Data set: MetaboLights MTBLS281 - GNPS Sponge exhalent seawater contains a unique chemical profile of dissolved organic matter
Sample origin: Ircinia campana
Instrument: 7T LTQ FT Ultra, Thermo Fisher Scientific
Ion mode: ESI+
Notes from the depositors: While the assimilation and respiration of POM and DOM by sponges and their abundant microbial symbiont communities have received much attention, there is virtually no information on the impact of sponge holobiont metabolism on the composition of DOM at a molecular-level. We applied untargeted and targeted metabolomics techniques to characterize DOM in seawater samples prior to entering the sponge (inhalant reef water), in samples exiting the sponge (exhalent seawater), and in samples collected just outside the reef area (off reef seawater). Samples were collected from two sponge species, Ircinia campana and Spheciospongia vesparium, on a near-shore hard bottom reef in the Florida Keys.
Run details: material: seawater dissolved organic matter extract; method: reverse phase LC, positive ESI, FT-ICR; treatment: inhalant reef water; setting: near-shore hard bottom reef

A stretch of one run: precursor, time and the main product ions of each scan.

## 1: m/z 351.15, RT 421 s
287.1516=388 | 288.1218=809 | 289.1625=1063 | 290.2007=456 | 291.1463=363 | 292.0685=299 | 304.2045=905 | 305.0574=1158 | 306.1565=698 | 307.1147=1946 | 314.1604=486 | 315.1107=1279 | 319.1172=321 | 320.1052=378 | 321.0497=863 | 332.1588=3501 | 333.0623=10000 | 334.0699=1191

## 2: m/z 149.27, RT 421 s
71.0329=747 | 90.9556=398 | 102.8811=460 | 104.9954=899 | 107.0064=1822 | 108.0709=869 | 118.8883=1070 | 120.9491=10000 | 125.9590=511 | 128.9088=842 | 131.0655=6159

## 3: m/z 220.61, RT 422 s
145.9142=1904 | 147.0210=499 | 159.9746=1236 | 161.0030=2662 | 162.0133=951 | 163.9714=1198 | 174.0506=1414 | 175.0749=1154 | 176.0098=2191 | 177.0867=1017 | 178.0032=1402 | 179.0572=767 | 191.0814=725 | 192.0701=1086 | 193.0995=1335 | 202.0650=8668 | 203.0623=10000 | 204.0173=620

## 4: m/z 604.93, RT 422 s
516.1161=703 | 524.1226=800 | 541.0073=463 | 542.2531=738 | 543.1104=581 | 551.1180=610 | 558.2600=779 | 559.0256=710 | 560.1613=1726 | 561.2230=1328 | 567.8929=484 | 568.4487=1152 | 569.0682=2108 | 575.2713=1138 | 585.6436=705 | 586.1482=8306 | 587.0386=10000 | 588.4434=644

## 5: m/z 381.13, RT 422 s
317.1549=267 | 319.1320=613 | 321.0026=729 | 327.0802=222 | 333.1819=380 | 335.0868=1467 | 337.0939=1027 | 339.1738=301 | 345.0115=914 | 345.7556=245 | 349.1218=545 | 351.1878=1637 | 353.1989=408 | 362.3476=698 | 363.0650=10000 | 364.0909=844 | 371.9788=621

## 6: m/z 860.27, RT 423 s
330.2011=1270 | 340.2429=1138 | 530.6855=1147 | 598.3987=1442 | 666.1904=1426 | 709.2057=1180 | 743.3688=1215 | 798.2838=1300 | 806.1099=2683 | 811.0961=1982 | 811.7200=1102 | 816.4462=2827 | 824.1328=1548 | 830.3796=1266 | 841.2435=1180 | 842.1406=10000 | 842.8398=1964 | 848.4505=1825

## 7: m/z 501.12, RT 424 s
419.2343=279 | 425.3014=422 | 439.1390=750 | 446.9096=400 | 454.1867=286 | 455.1236=1301 | 456.3086=346 | 457.3447=1174 | 458.3330=288 | 465.0148=2284 | 469.2684=298 | 471.2226=523 | 473.2073=272 | 482.2074=1047 | 483.0978=10000 | 484.0439=1827 | 491.6692=507 | 492.3845=320

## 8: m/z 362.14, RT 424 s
274.1546=441 | 299.1283=612 | 300.1850=775 | 301.1215=504 | 302.1717=648 | 316.1711=1411 | 317.1245=859 | 318.2235=1409 | 326.1369=1017 | 327.0114=1013 | 331.2018=603 | 332.1471=917 | 333.0422=494 | 334.2371=440 | 343.0747=2498 | 344.0618=10000 | 344.9727=3201 | 353.1916=374

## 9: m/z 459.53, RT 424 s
378.9610=433 | 395.0080=518 | 397.0762=864 | 398.0385=453 | 399.2218=490 | 413.1136=1147 | 414.1548=817 | 415.2783=1875 | 416.1708=1450 | 423.1071=1730 | 424.1212=1125 | 425.1573=489 | 429.1225=667 | 430.1997=434 | 431.2323=424 | 441.1276=10000 | 442.1162=7222 | 443.0972=880

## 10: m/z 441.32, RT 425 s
343.1454=363 | 377.0598=319 | 379.0864=628 | 380.2775=340 | 381.2549=376 | 386.9931=433 | 395.1241=1133 | 396.1347=420 | 397.2073=822 | 398.1378=585 | 405.0956=1600 | 406.1619=640 | 411.1877=682 | 422.2141=374 | 423.1297=10000 | 424.1309=3250 | 425.0850=318 | 431.7802=409

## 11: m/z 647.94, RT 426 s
549.0302=442 | 585.2935=794 | 586.1514=969 | 587.1694=767 | 595.0961=699 | 602.0677=483 | 603.1204=1160 | 604.4332=604 | 611.0228=1241 | 611.5457=592 | 612.2205=1523 | 613.1234=687 | 617.1301=970 | 618.2056=1295 | 629.1657=6665 | 630.1506=10000 | 630.8610=485 | 638.4486=566

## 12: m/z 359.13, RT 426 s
295.2270=376 | 297.1707=706 | 298.0542=346 | 299.1076=728 | 300.1325=373 | 312.1248=734 | 313.0843=1155 | 314.1386=1127 | 315.1077=974 | 322.0605=694 | 323.0287=1094 | 324.0119=455 | 329.1507=770 | 330.1192=368 | 331.1061=762 | 340.1435=4014 | 341.0950=10000 | 342.1581=2026

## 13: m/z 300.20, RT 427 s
186.1178=514 | 211.0416=392 | 228.0731=514 | 236.1468=527 | 238.2027=478 | 240.0957=885 | 253.0220=534 | 254.0465=1881 | 255.2374=524 | 256.1285=1622 | 258.1279=609 | 264.0691=1724 | 265.2065=471 | 268.0057=422 | 272.1356=988 | 281.1325=455 | 282.0406=10000 | 283.1051=6304

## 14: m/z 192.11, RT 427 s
119.0239=827 | 120.9347=558 | 136.1512=316 | 146.0480=364 | 147.9336=208 | 150.0169=10000 | 162.0752=277 | 164.0623=1354 | 173.9860=3896 | 175.0053=4395 | 176.9618=236

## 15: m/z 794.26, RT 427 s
365.2997=1608 | 535.8085=1268 | 566.6898=2634 | 568.5045=1471 | 679.5645=1558 | 708.2561=1113 | 732.3329=2367 | 739.7538=2030 | 740.7406=1296 | 741.2914=1636 | 748.2668=2197 | 750.2379=6367 | 754.2579=2184 | 757.9634=3376 | 764.3489=3062 | 775.7076=7686 | 776.2812=10000 | 777.2399=1774

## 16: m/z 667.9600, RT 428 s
549.5732=591 | 587.3264=766 | 588.2230=980 | 605.0865=2147 | 606.2466=1263 | 619.0692=710 | 621.9175=995 | 623.1089=2644 | 624.3242=1583 | 631.1856=1072 | 631.9886=1373 | 637.0566=1373 | 638.1777=1766 | 648.6085=642 | 649.2488=10000 | 650.2493=8706 | 651.1974=566 | 658.3370=1534

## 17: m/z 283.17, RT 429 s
88.8691=5400 | 132.9600=10000 | 176.9685=8560 | 195.0325=2118 | 209.1908=549 | 220.9786=1182 | 222.2124=459 | 223.1485=457 | 236.1722=448 | 237.0473=1322 | 238.1431=619 | 239.1022=2068 | 247.1196=1018 | 253.0987=583 | 255.0839=481 | 264.1413=2115 | 265.0769=9297 | 266.0403=1099

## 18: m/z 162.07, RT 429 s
118.9059=4583 | 119.8940=10000 | 133.9762=360 | 137.0227=257 | 137.9350=447 | 143.9346=3139 | 145.0523=740 | 147.1079=229

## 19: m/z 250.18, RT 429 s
155.9976=2257 | 178.0818=567 | 186.9914=233 | 188.1074=259 | 190.1471=877 | 192.1473=216 | 204.1298=1192 | 205.0441=259 | 206.1186=952 | 207.0679=367 | 208.1993=1079 | 214.0606=423 | 219.1003=214 | 220.0995=1011 | 222.1415=800 | 232.0516=10000 | 233.1113=1116 | 235.0733=291

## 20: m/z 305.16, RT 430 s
96.8784=1308 | 170.8550=966 | 206.0850=1511 | 244.0784=808 | 245.0267=2102 | 258.0588=1051 | 259.1016=1607 | 260.1262=1526 | 261.0922=1788 | 262.1265=819 | 269.0504=1258 | 273.0011=769 | 275.2262=1200 | 276.0414=691 | 277.1496=1182 | 286.2232=3789 | 287.1311=10000 | 288.1937=1846

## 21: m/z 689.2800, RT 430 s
421.2298=489 | 604.5140=468 | 624.8508=410 | 626.3925=393 | 627.3159=605 | 629.3706=809 | 642.2657=440 | 643.2573=528 | 645.2313=1342 | 648.6534=684 | 652.2509=595 | 653.1353=1481 | 654.2828=482 | 657.4469=431 | 659.3892=984 | 670.1484=1891 | 671.1012=10000 | 672.2110=979

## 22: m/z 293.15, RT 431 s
203.9619=364 | 206.0183=1146 | 219.0847=375 | 230.1931=313 | 231.0006=710 | 232.1457=856 | 233.1219=431 | 245.0282=577 | 246.1761=402 | 247.1196=2166 | 248.1386=862 | 249.0953=1604 | 257.0138=546 | 263.1130=941 | 265.1377=1525 | 274.1618=1586 | 275.0937=10000 | 276.0894=765

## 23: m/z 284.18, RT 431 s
88.8700=1509 | 132.9598=2072 | 134.0232=1871 | 177.0309=837 | 178.1204=1287 | 195.9856=505 | 222.0368=569 | 224.0771=977 | 225.0250=660 | 238.0558=1311 | 239.0621=556 | 240.0548=1744 | 248.0752=847 | 254.1578=730 | 256.0699=654 | 266.1131=10000 | 267.0464=1224 | 275.1342=462

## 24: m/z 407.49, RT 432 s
344.0067=415 | 345.1120=1121 | 346.0590=677 | 347.1284=602 | 348.1338=443 | 361.1026=1567 | 362.0690=1207 | 363.1286=1829 | 364.1581=954 | 371.1663=1376 | 372.0777=1060 | 377.1367=1453 | 378.1862=403 | 379.0786=560 | 389.0872=10000 | 390.1372=6650 | 391.1986=458 | 398.1787=418

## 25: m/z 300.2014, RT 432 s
237.0985=468 | 239.0837=612 | 241.0626=748 | 242.0666=609 | 243.0150=418 | 244.1338=338 | 245.0094=321 | 255.0641=2710 | 256.0154=708 | 257.0750=1865 | 259.1571=381 | 265.1959=1377 | 271.1919=812 | 273.1903=773 | 282.1489=1192 | 283.1344=10000 | 284.1134=5928 | 292.3000=400

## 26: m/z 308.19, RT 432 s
178.2059=976 | 222.2027=368 | 234.1025=592 | 244.1927=728 | 246.0600=768 | 248.1231=1472 | 262.1101=2306 | 263.1653=693 | 264.1086=1401 | 272.1027=855 | 276.1401=402 | 277.0570=525 | 278.1798=947 | 279.1537=377 | 280.1934=693 | 289.2131=1233 | 290.0862=10000 | 291.0397=1527

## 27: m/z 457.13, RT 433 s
311.1843=533 | 382.9833=471 | 394.2532=547 | 395.1839=620 | 396.1997=468 | 396.9736=553 | 411.1773=1000 | 412.1977=1461 | 413.2273=1101 | 414.2644=382 | 420.1088=852 | 421.1324=2472 | 426.2062=838 | 427.1875=687 | 428.1577=403 | 438.1391=6328 | 439.1121=10000 | 440.1082=1687

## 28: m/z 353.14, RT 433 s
265.1262=325 | 289.1060=397 | 290.1146=388 | 291.0793=550 | 292.1224=356 | 293.0298=524 | 306.1966=485 | 307.1336=1130 | 308.1537=778 | 309.1698=1071 | 316.1099=432 | 317.0436=1290 | 321.0025=528 | 323.1473=721 | 324.1716=361 | 334.1914=4006 | 335.0638=10000 | 336.0707=1246

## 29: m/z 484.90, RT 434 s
283.2113=347 | 395.3034=362 | 420.1486=475 | 422.1618=770 | 423.1860=482 | 424.1889=323 | 438.1044=883 | 439.1603=649 | 440.1395=1439 | 441.1512=1050 | 448.0704=1412 | 448.9844=1688 | 454.1094=699 | 455.1923=470 | 466.0271=10000 | 467.0614=7808 | 467.9523=873 | 475.1679=331

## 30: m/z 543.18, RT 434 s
479.1862=349 | 481.1047=667 | 482.3038=349 | 483.1367=410 | 489.0536=327 | 497.1320=589 | 498.2511=1101 | 499.1748=1268 | 507.0131=2332 | 507.6856=339 | 508.2267=520 | 510.7108=430 | 513.1987=368 | 515.2012=428 | 524.2753=1671 | 525.1265=10000 | 526.2246=2170 | 533.7838=444

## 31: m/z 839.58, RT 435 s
541.3597=488 | 577.3334=541 | 623.4036=460 | 628.0355=584 | 631.4100=474 | 633.1402=448 | 660.8155=658 | 743.4814=453 | 758.2073=562 | 777.1791=723 | 793.2892=626 | 795.1019=1421 | 803.3547=1172 | 809.2399=2039 | 811.8729=592 | 821.0493=10000 | 822.2148=2236 | 827.4026=971

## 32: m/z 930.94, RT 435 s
363.1625=1025 | 444.0507=918 | 461.0962=809 | 475.9604=982 | 507.3113=1028 | 522.2500=1038 | 525.3066=910 | 669.2222=968 | 768.2448=1615 | 788.3516=1337 | 859.0806=853 | 886.3096=2119 | 895.2797=1008 | 900.2827=1262 | 904.3447=1440 | 911.2394=899 | 912.0405=10000 | 912.5455=4582

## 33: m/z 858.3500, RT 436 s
370.1458=908 | 412.1918=945 | 450.2336=795 | 454.8599=1140 | 522.4166=922 | 528.2261=1232 | 569.9965=980 | 600.9290=1300 | 654.4512=1554 | 656.6785=707 | 666.9719=786 | 769.6387=942 | 777.1763=1681 | 796.0251=1388 | 801.5707=2000 | 814.3583=2585 | 840.1038=10000 | 840.6258=2368

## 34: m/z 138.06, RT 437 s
54.9460=278 | 67.9556=332 | 69.0092=882 | 81.9257=1657 | 82.9208=754 | 92.9080=678 | 94.9351=1162 | 97.0317=1732 | 104.9937=1303 | 107.8560=329 | 109.8427=10000 | 110.8879=1229 | 120.0393=9111 | 120.9551=2670 | 122.8875=285

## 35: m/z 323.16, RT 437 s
207.0428=456 | 259.1106=237 | 261.1371=674 | 262.1122=234 | 263.1111=606 | 264.2361=283 | 275.2271=293 | 277.0639=1216 | 278.1849=229 | 279.0782=1082 | 287.1435=975 | 293.0607=958 | 295.1252=412 | 304.1333=408 | 305.0803=10000 | 306.0600=750

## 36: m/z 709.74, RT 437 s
504.0666=359 | 619.0068=395 | 627.1993=402 | 629.2561=447 | 645.0737=627 | 647.0640=466 | 648.1862=852 | 663.6248=458 | 664.2952=768 | 665.2304=1080 | 666.1787=1339 | 673.0458=727 | 673.9373=1691 | 679.1801=1107 | 691.1445=10000 | 692.2217=5977 | 693.1057=424 | 694.9159=422

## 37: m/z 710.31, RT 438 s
540.2880=556 | 594.1064=488 | 612.1483=1063 | 629.9629=929 | 648.1802=980 | 657.1545=588 | 664.3101=1361 | 666.3406=1481 | 674.3091=1447 | 675.0637=1366 | 679.8411=518 | 683.2116=545 | 687.7670=434 | 691.2587=503 | 692.1276=10000 | 692.7738=812 | 693.2764=2583 | 700.6066=931

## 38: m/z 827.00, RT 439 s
632.4505=1282 | 646.3224=1462 | 664.3171=1324 | 731.9229=1063 | 764.4240=1223 | 765.2944=1578 | 782.2784=3435 | 783.1940=2539 | 790.1916=1808 | 790.9451=1205 | 792.1586=2091 | 796.4013=1974 | 797.1042=2222 | 798.4736=1089 | 808.2094=10000 | 809.0142=9536 | 809.5715=4783 | 818.1868=2003

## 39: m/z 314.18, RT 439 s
226.1772=211 | 240.0358=277 | 250.2270=250 | 252.0978=413 | 254.1118=1083 | 255.0244=376 | 266.0919=348 | 268.2055=1451 | 269.2106=441 | 270.2082=1061 | 272.0814=345 | 278.0871=1079 | 279.1116=366 | 282.1007=443 | 284.1842=751 | 286.1896=712 | 296.1025=10000 | 297.0581=6826

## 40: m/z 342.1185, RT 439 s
267.9534=440 | 269.1428=829 | 279.0797=843 | 280.2203=585 | 282.1097=520 | 295.3152=806 | 296.1548=1010 | 297.0598=6782 | 298.1548=1371 | 300.2426=579 | 306.0706=1877 | 307.1475=395 | 312.1898=786 | 314.1745=440 | 323.1829=2905 | 324.1105=10000 | 325.0102=1418 | 333.2864=403

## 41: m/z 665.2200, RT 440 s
565.9357=346 | 583.1760=617 | 593.2317=386 | 610.9957=824 | 612.1126=683 | 619.1542=540 | 621.2321=2725 | 629.1086=2233 | 629.9916=635 | 633.0980=383 | 635.0753=1223 | 646.3274=2812 | 647.1091=10000 | 647.9730=1904 | 648.5011=698 | 653.3348=418 | 655.5105=385 | 656.6320=569

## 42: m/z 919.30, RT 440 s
465.2150=1363 | 549.3936=1723 | 563.4459=1328 | 577.3284=1924 | 600.5571=1735 | 681.9149=2047 | 683.5888=1446 | 834.4080=1817 | 839.4255=1783 | 865.3909=2430 | 884.4520=1551 | 888.4351=3448 | 895.2687=1406 | 900.1541=8269 | 901.0891=10000 | 901.7623=1917 | 906.2933=2181 | 909.6987=1943

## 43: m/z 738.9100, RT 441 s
367.9768=784 | 381.2971=653 | 591.6596=949 | 592.2414=658 | 651.6681=593 | 666.3055=584 | 676.2953=1371 | 692.3316=884 | 694.2656=1882 | 695.1035=2305 | 702.2189=2957 | 703.0668=1371 | 707.9298=934 | 708.4767=829 | 709.4346=659 | 719.5974=587 | 720.2097=10000 | 721.2114=5171

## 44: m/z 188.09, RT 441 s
59.9476=381 | 93.0470=274 | 119.0930=249 | 126.0198=2275 | 127.9202=821 | 141.9508=2881 | 144.9994=366 | 146.1285=1411 | 147.1203=414 | 151.9736=583 | 155.9410=251 | 158.1942=522 | 159.0574=640 | 160.1225=1436 | 169.9220=10000 | 170.9567=997 | 173.0116=674 | 178.7929=302

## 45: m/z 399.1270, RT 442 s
283.0568=289 | 311.1036=374 | 335.3024=539 | 337.1325=473 | 338.1488=326 | 339.0679=562 | 352.2057=315 | 353.0859=915 | 354.1147=578 | 355.2292=771 | 363.0415=1586 | 367.0559=297 | 368.1820=379 | 369.1234=773 | 371.1003=489 | 380.1347=2125 | 381.1442=10000 | 382.0309=1111

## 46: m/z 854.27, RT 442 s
542.9984=778 | 570.8329=703 | 597.3732=717 | 613.6768=822 | 756.1612=837 | 772.2440=876 | 790.7953=1300 | 791.9111=891 | 809.9203=1068 | 810.4911=1063 | 815.5240=870 | 818.1528=753 | 818.9531=1045 | 823.3895=939 | 824.0714=701 | 835.6623=2673 | 836.1964=10000 | 837.0614=1105

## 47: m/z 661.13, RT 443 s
543.9218=1110 | 565.2262=447 | 581.1750=709 | 599.0519=534 | 601.1938=685 | 607.0960=824 | 615.2700=744 | 616.2698=625 | 617.2153=1748 | 624.1978=823 | 625.0481=1542 | 625.5538=714 | 630.3799=866 | 631.1292=1310 | 642.2053=5674 | 643.1199=10000 | 644.1786=1350 | 651.7242=1003

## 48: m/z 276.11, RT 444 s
189.2206=421 | 190.0403=450 | 214.9948=469 | 216.2014=1219 | 218.0771=559 | 230.1443=2107 | 231.0750=701 | 232.1191=1355 | 233.0635=469 | 234.0848=534 | 240.0253=517 | 245.1170=703 | 246.1681=909 | 246.9953=452 | 248.0675=792 | 257.1529=1135 | 258.0955=10000 | 259.0417=1266

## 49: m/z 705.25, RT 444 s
636.2988=554 | 639.9031=600 | 643.1598=949 | 645.0266=628 | 652.0474=762 | 657.2079=648 | 659.4630=630 | 660.2483=801 | 661.2820=2417 | 669.1570=2433 | 670.1110=881 | 673.2043=580 | 675.3221=1097 | 676.1159=688 | 686.4250=1686 | 687.1953=10000 | 688.1403=2048 | 695.9577=623

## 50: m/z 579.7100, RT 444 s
499.0977=713 | 501.0635=474 | 517.2101=1014 | 518.2002=906 | 519.2349=538 | 526.2798=629 | 533.2598=950 | 534.1986=863 | 535.2347=1777 | 536.2246=1787 | 543.0770=2494 | 544.1875=1947 | 549.2031=1144 | 550.1394=756 | 561.0788=10000 | 562.0613=9541 | 563.0855=881 | 570.6702=1469

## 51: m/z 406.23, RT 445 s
219.0698=414 | 244.1145=328 | 259.1158=392 | 261.1093=6650 | 342.1008=349 | 342.9772=318 | 344.1410=442 | 346.1299=594 | 360.1758=1674 | 361.2786=601 | 362.2431=1206 | 363.2018=331 | 370.0965=626 | 370.9773=1271 | 376.1584=750 | 388.1689=10000 | 389.1129=2539 | 397.0352=300

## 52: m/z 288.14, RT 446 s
168.1067=306 | 226.1260=211 | 228.1292=414 | 234.1118=748 | 242.1744=660 | 244.1232=753 | 245.9817=343 | 252.1333=10000 | 260.1326=352 | 269.1646=811 | 270.1434=5693 | 271.0954=511

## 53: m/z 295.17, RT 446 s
146.9177=309 | 208.1777=271 | 232.1796=269 | 233.1215=529 | 234.1729=354 | 235.1473=430 | 236.0327=281 | 247.0818=337 | 248.1646=286 | 249.0665=1171 | 250.1730=537 | 251.1044=1204 | 259.0702=764 | 265.1761=589 | 267.1934=544 | 276.1680=1736 | 277.0915=10000 | 278.0966=823

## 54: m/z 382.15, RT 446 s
302.1593=289 | 308.2647=259 | 309.3038=206 | 318.1024=334 | 320.1763=723 | 322.1575=608 | 328.1586=246 | 336.1461=1371 | 337.0917=338 | 338.1040=994 | 346.1445=1549 | 346.9008=499 | 350.0724=262 | 352.1999=485 | 354.2084=495 | 363.4460=846 | 364.1467=10000 | 365.0958=1169

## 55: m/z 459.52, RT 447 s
395.2464=531 | 397.1382=573 | 398.0956=936 | 399.2039=504 | 413.0961=1276 | 414.1584=1017 | 415.1694=1841 | 416.1349=1592 | 423.0052=2349 | 423.9934=1176 | 428.1078=518 | 429.1851=922 | 430.1835=420 | 431.0826=489 | 432.1850=476 | 441.1196=10000 | 442.0841=8306 | 443.0025=683

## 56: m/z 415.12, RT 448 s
335.0894=418 | 351.0025=488 | 352.1062=715 | 353.1581=598 | 354.0844=482 | 355.1400=565 | 368.3729=407 | 369.1143=1193 | 370.2321=887 | 371.2227=1530 | 378.1534=431 | 379.1291=1187 | 384.3029=409 | 385.1710=865 | 396.1929=2981 | 397.0930=10000 | 398.1097=2208 | 406.1106=418

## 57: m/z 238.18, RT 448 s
142.0236=925 | 152.0042=486 | 178.0996=1537 | 179.0851=435 | 180.1664=448 | 192.0776=2224 | 193.1604=355 | 194.1392=965 | 195.0745=371 | 195.9232=555 | 202.0413=498 | 206.0286=356 | 206.9958=407 | 208.1404=500 | 210.0069=987 | 220.0731=10000 | 221.0170=1217 | 229.0316=612

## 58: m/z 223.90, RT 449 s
152.0383=435 | 153.0725=1364 | 163.0114=1273 | 164.0856=1532 | 165.0163=1017 | 177.0384=1725 | 178.1008=1464 | 179.0812=1372 | 180.1260=1389 | 181.0694=945 | 182.1287=743 | 193.0701=673 | 194.1901=712 | 195.0455=1323 | 196.1629=1351 | 205.0289=9653 | 206.0677=10000 | 207.1237=1119

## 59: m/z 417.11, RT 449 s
203.0411=449 | 242.9470=1207 | 308.0033=474 | 345.1252=415 | 354.1586=479 | 355.1230=470 | 356.1747=517 | 371.1698=1938 | 372.2013=1238 | 373.1429=1047 | 380.0910=504 | 381.0661=1349 | 381.9995=441 | 386.1806=585 | 387.1208=854 | 398.1818=3940 | 399.1666=10000 | 400.0973=1472

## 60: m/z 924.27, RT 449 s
557.5305=1692 | 567.8307=975 | 608.3947=1274 | 708.9028=1215 | 720.1833=1898 | 777.1755=913 | 795.7943=1766 | 809.3416=2156 | 817.5900=1320 | 825.2471=2034 | 833.0668=937 | 861.5640=4035 | 879.0724=1179 | 888.0913=1329 | 905.2552=9250 | 906.2674=10000 | 908.7759=2176 | 913.6500=886

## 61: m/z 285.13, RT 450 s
224.0110=632 | 225.1643=596 | 225.9906=514 | 238.1667=518 | 239.0669=1893 | 240.0836=933 | 241.1257=1148 | 242.1140=463 | 243.0892=702 | 247.9986=561 | 249.1645=641 | 254.1831=435 | 255.0779=947 | 257.1708=930 | 266.2343=7563 | 267.1076=10000 | 268.1788=825 | 285.1291=3015

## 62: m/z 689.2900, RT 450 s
483.4419=440 | 583.3659=688 | 614.2527=809 | 625.0079=456 | 626.4797=590 | 627.3591=831 | 642.4948=430 | 643.3073=1027 | 644.3669=1309 | 645.2591=2815 | 652.3292=1381 | 653.1177=751 | 653.9959=513 | 659.3172=1066 | 670.1910=2227 | 671.0223=10000 | 672.2067=565 | 679.9405=884

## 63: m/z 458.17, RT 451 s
394.1119=459 | 395.1254=754 | 396.1809=664 | 397.1066=636 | 404.3155=417 | 410.2269=460 | 411.1364=460 | 412.1156=1030 | 413.1325=1150 | 414.1747=1059 | 421.0732=705 | 422.1506=1276 | 423.0317=1431 | 428.2091=619 | 439.0992=4771 | 440.1344=10000 | 441.0771=2610 | 448.8279=559

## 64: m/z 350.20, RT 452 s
276.1408=266 | 285.1742=279 | 286.1593=329 | 288.2246=693 | 289.2817=266 | 290.1441=615 | 291.0202=656 | 303.1809=226 | 304.1393=932 | 305.1742=656 | 306.2853=1287 | 314.2068=852 | 315.2350=436 | 320.2028=522 | 322.1366=514 | 331.1276=1201 | 332.1850=10000 | 333.1749=1748

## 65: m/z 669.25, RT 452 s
473.7723=501 | 597.6031=475 | 607.0634=1129 | 615.1592=718 | 624.0339=595 | 625.1653=2659 | 626.0224=578 | 632.3539=570 | 633.1859=2866 | 633.7426=552 | 637.3256=688 | 638.3699=745 | 639.2623=1218 | 650.3769=2271 | 651.1411=10000 | 652.2715=1134 | 659.8417=978 | 660.3522=540

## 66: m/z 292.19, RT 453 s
173.0514=746 | 187.0335=760 | 193.1744=877 | 197.1725=537 | 215.0110=938 | 229.0820=786 | 232.2322=570 | 233.0558=677 | 233.9236=583 | 246.1110=1638 | 247.1509=1501 | 248.1638=2188 | 256.0939=596 | 257.1204=1570 | 262.1114=908 | 264.0588=676 | 274.1474=10000 | 275.0821=2085

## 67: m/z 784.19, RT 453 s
408.8684=638 | 610.2267=794 | 624.8882=547 | 661.4097=538 | 679.4695=615 | 721.6682=983 | 722.2593=1862 | 723.1613=675 | 730.3002=865 | 739.3775=927 | 740.2215=2261 | 747.1066=534 | 748.1318=1968 | 754.3563=1492 | 765.2767=1326 | 766.1652=10000 | 767.1338=728 | 774.7778=687

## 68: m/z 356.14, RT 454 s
284.0193=320 | 292.0885=311 | 294.0370=736 | 295.1613=566 | 296.1317=496 | 302.0420=367 | 309.1409=344 | 310.0940=1290 | 311.1812=949 | 312.1927=1013 | 320.1302=1853 | 324.0794=322 | 325.1329=321 | 326.1396=546 | 328.0975=339 | 337.2003=2393 | 338.0222=10000 | 339.0265=1449

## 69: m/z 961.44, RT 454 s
394.9886=1582 | 411.2250=1396 | 431.1961=2211 | 515.4968=1560 | 546.5665=2237 | 548.2260=1704 | 613.4171=1435 | 745.6479=1616 | 790.0435=2286 | 806.0420=1906 | 822.0781=1972 | 921.3243=6009 | 925.1050=1993 | 930.6873=1239 | 931.4766=2650 | 942.3012=1988 | 943.0356=10000 | 943.5695=6173

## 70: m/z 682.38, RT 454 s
484.6906=451 | 602.0960=643 | 620.2974=797 | 621.2181=732 | 622.2486=775 | 636.1754=1204 | 637.2953=778 | 638.3605=895 | 639.3718=470 | 645.9308=1183 | 646.7715=936 | 650.2083=553 | 652.2728=835 | 663.3896=713 | 664.1309=10000 | 665.2117=789 | 672.9914=770 | 673.6999=707

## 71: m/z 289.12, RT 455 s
203.2227=629 | 228.1232=431 | 229.1017=837 | 230.1613=402 | 242.2306=316 | 243.1483=1086 | 244.0835=661 | 245.1677=5581 | 252.2601=404 | 253.1503=493 | 258.1866=313 | 259.0969=864 | 260.0071=311 | 261.1174=772 | 270.1470=3794 | 271.0482=10000 | 272.0807=698 | 273.1864=326

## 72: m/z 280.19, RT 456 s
163.0296=584 | 164.0882=772 | 181.1212=446 | 182.0816=577 | 216.0438=475 | 218.0202=649 | 220.0949=705 | 220.9817=414 | 222.1284=390 | 234.0839=1354 | 235.0154=413 | 236.1277=1355 | 243.9477=792 | 250.1590=533 | 252.1237=1458 | 262.1053=10000 | 263.2101=690 | 271.0810=363

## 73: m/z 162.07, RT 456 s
118.8701=3403 | 119.9100=10000 | 137.9409=345 | 144.1472=428 | 145.1325=255

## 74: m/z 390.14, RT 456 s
272.1300=281 | 318.1717=331 | 328.1979=1074 | 330.1716=822 | 332.2216=344 | 337.1066=264 | 344.1354=1175 | 345.0695=400 | 346.2060=2227 | 354.1541=1346 | 355.1444=793 | 358.1707=321 | 358.9620=312 | 360.1992=1003 | 362.2430=311 | 371.2588=533 | 372.2054=10000 | 373.0542=2203
